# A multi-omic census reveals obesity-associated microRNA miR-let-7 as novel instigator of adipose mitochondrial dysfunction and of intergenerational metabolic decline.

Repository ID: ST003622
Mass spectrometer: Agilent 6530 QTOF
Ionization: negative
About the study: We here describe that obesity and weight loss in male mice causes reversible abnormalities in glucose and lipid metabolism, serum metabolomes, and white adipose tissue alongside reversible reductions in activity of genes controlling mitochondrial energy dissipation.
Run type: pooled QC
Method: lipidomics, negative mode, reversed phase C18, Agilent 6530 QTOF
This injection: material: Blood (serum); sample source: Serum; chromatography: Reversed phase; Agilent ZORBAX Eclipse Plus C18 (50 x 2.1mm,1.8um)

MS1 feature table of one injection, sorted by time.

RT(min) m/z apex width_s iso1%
5.10 155.002 1.5e3 12 -
5.10 688.490 1.1e3 7 -
5.10 218.007 2.1e3 127 -
5.10 760.490 1.8e3 5 -
5.10 901.580 1.5e3 7 -
5.10 1056.565 9.5e2 5 -
5.11 1656.138 1.2e3 5 84
5.11 794.537 1.1e3 7 57
5.11 171.135 1.0e3 12 -
5.12 761.495 1.1e3 4 -
5.12 217.122 1.1e3 13 -
5.12 489.276 9.4e2 5 -
5.12 793.541 1.2e3 9 -
5.12 1034.334 1.1e3 7 -
5.12 830.573 1.0e3 8 67
5.13 810.511 1.7e3 5 70
5.15 234.976 2.2e3 15 12
5.15 776.547 1.8e3 5 31
5.16 119.154 1.1e3 9 -
5.16 277.184 1.2e3 11 -
5.17 156.999 1.8e3 4 -
5.17 778.542 1.1e3 7 -
5.17 919.553 1.4e3 6 37
5.18 805.576 1.2e3 9 -
5.18 980.355 1.1e3 2 -
5.18 851.565 1.1e3 6 -
5.19 918.549 2.0e3 7 -
5.19 850.561 1.8e3 7 -
5.20 901.593 1.4e3 13 -
5.21 896.572 9.3e2 4 -
5.21 872.580 1.1e3 4 -
5.21 135.030 9.9e2 13 -
5.22 872.592 1.1e3 6 -
5.22 489.278 9.9e2 11 -
5.23 421.329 1.1e3 7 -
5.23 186.039 9.7e2 4 -
5.23 998.565 1.1e3 8 -
5.24 790.604 2.0e3 4 -
5.25 845.584 1.4e3 3 -
5.25 389.293 9.1e2 5 -
